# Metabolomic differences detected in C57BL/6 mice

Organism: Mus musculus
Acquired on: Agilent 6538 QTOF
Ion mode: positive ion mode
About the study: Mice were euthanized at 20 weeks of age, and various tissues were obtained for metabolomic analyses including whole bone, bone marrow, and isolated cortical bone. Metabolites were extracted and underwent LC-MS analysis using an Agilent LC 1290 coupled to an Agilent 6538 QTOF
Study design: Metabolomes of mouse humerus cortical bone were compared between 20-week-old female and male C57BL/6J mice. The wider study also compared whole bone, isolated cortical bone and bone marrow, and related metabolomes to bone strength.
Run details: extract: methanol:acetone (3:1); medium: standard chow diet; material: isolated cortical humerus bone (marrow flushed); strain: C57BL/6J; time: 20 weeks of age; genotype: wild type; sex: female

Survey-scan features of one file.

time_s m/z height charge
215 958.299 2.5e3 -
215 1030.233 2.4e3 -
215 1132.168 2.3e3 -
215 1130.168 2.3e3 -
215 614.586 2.3e3 -
215 742.439 2.2e3 -
215 736.453 2.2e3 -
215 1114.194 2.2e3 -
215 1076.215 2.1e3 -
215 1174.146 2.1e3 -
215 1048.207 2.0e3 -
215 990.246 2.0e3 -
215 956.300 2.0e3 -
215 882.362 1.9e3 -
215 1164.123 1.9e3 -
215 972.276 1.8e3 -
215 964.335 1.7e3 -
215 773.498 1.7e3 -
215 952.345 1.6e3 -
215 1168.202 1.6e3 -
215 1188.131 1.6e3 -
215 486.647 1.4e3 -
217 286.765 6.6e3 -
217 404.681 4.9e3 -
217 846.331 4.5e3 -
217 844.332 3.9e3 -
217 722.467 3.8e3 -
217 740.441 3.8e3 -
217 548.598 3.6e3 -
217 738.446 3.4e3 -
217 172.847 3.4e3 -
217 654.486 3.4e3 -
217 874.330 3.3e3 -
217 858.353 3.1e3 -
217 416.704 3.0e3 -
217 494.589 2.9e3 -
217 696.466 2.9e3 -
217 712.444 2.8e3 -
217 474.661 2.8e3 -
217 608.549 2.7e3 -
217 714.432 2.6e3 -
217 772.396 2.6e3 -
217 784.418 2.3e3 -
217 860.304 2.2e3 -
217 536.568 2.2e3 -
217 1032.229 2.2e3 -
217 586.590 2.2e3 -
217 600.613 2.2e3 -
217 890.303 2.2e3 -
217 428.688 2.1e3 -
217 298.791 2.0e3 -
217 888.308 2.0e3 -
217 1162.119 1.9e3 -
217 230.805 1.9e3 -
217 1146.145 1.8e3 -
217 876.325 1.8e3 -
217 476.656 1.7e3 -
217 1064.179 1.7e3 -
217 718.518 1.7e3 -
217 976.268 1.6e3 -
217 884.354 1.5e3 -
217 900.330 1.5e3 -
217 785.441 1.5e3 -
217 565.349 1.4e3 -
218 302.741 5.3e3 -
218 306.736 5.1e3 -
218 422.653 3.7e3 -
218 480.613 3.6e3 -
218 438.624 3.3e3 -
218 682.485 3.3e3 -
218 872.332 3.2e3 -
218 856.359 3.1e3 -
218 862.304 3.0e3 -
218 538.568 2.7e3 -
218 670.455 2.6e3 -
218 770.397 2.6e3 -
218 870.336 2.5e3 -
218 432.679 2.5e3 -
218 728.415 2.5e3 -
218 554.544 2.4e3 -
218 756.416 2.3e3 -
218 866.387 2.3e3 -
218 1042.250 2.2e3 -
218 988.250 1.9e3 -
218 804.434 1.7e3 -
218 898.337 1.6e3 -
218 594.526 1.6e3 -
218 1248.077 1.5e3 -
219 627.265 8.8e3 -
219 572.325 8.2e3 2
219 304.735 7.7e3 -
219 381.073 6.2e3 -
219 643.244 4.5e3 -
219 170.850 4.2e3 -
219 246.780 3.8e3 -
219 244.785 3.2e3 -
219 436.631 3.1e3 -
219 574.815 2.9e3 -
219 580.315 2.6e3 -
219 318.716 2.3e3 -
219 645.239 1.9e3 -
219 878.278 1.8e3 -
219 1040.254 1.7e3 -
221 254.810 5.4e3 -
221 1121.668 4.9e3 1
221 629.261 3.8e3 -
221 420.654 3.3e3 -
221 637.295 3.2e3 -
221 1125.645 2.7e3 -
221 456.688 2.4e3 -
221 166.133 2.4e3 -
221 322.708 2.1e3 -
221 751.517 1.8e3 -
221 1142.183 1.6e3 -
221 426.739 1.6e3 -
222 650.426 5.8e3 -
222 320.712 3.4e3 -
222 242.077 2.7e3 -
222 488.636 2.2e3 -
222 418.659 2.0e3 -
222 880.363 1.9e3 -
222 556.626 1.8e3 -
223 140.045 5.2e3 -
223 182.113 2.1e3 -
223 725.499 1.7e3 -
225 245.176 6.5e3 -
225 816.463 1.4e3 -
226 482.696 1.8e3 -
226 498.674 1.6e3 -
228 340.002 3.9e3 -
228 472.663 1.5e3 -
229 273.949 2.1e3 -
229 342.000 1.9e3 -
229 624.611 1.4e3 -
229 775.366 1.4e3 -
229 1153.693 1.4e3 -
230 1169.667 5.4e3 1
230 595.349 5.2e3 -
230 604.318 4.2e3 2
230 324.028 3.9e3 -
230 597.336 2.7e3 -
230 1149.720 1.8e3 -
232 596.325 9.1e3 -
232 602.328 9.0e3 2
232 588.343 8.5e3 -
232 1165.694 7.2e3 1
232 440.710 2.9e3 -
232 603.831 1.9e3 -
232 116.069 1.8e3 -
232 419.941 1.7e3 -
233 242.001 3.2e3 -
233 296.062 3.0e3 -
233 220.023 2.9e3 -
233 424.737 2.5e3 -
233 306.072 1.5e3 -
234 184.089 9.3e3 -
234 671.292 8.3e3 1
234 697.292 6.7e3 1
234 687.263 6.0e3 1
234 250.075 4.7e3 -
234 450.739 2.5e3 -
234 166.128 2.4e3 -
234 304.025 1.9e3 -
234 229.923 1.7e3 -
234 217.103 1.5e3 -
234 692.598 1.4e3 -
234 448.741 1.4e3 -
236 681.323 1.0e4 1
236 248.866 7.9e3 -
236 229.149 7.0e3 -
236 257.979 4.9e3 -
236 126.066 3.5e3 -
236 266.840 3.4e3 -
236 672.419 3.3e3 2
236 280.084 2.6e3 -
236 416.797 1.8e3 -
236 280.824 1.6e3 -
236 466.716 1.5e3 -
236 634.646 1.4e3 -
237 212.140 5.9e3 -
237 250.862 3.6e3 -
237 240.834 3.6e3 -
237 305.154 2.7e3 -
237 647.361 2.4e3 -
237 434.765 2.3e3 -
237 198.125 2.2e3 -
237 197.979 2.2e3 -
237 211.993 1.9e3 -
237 139.914 1.9e3 -
237 497.230 1.5e3 -
237 668.592 1.4e3 -
237 285.047 1.4e3 -
238 122.923 6.7e3 -
238 216.918 6.1e3 -
238 264.839 5.7e3 -
238 626.333 5.4e3 -
238 234.891 4.4e3 -
238 238.836 4.2e3 -
238 653.330 2.6e3 -
238 258.896 2.4e3 -
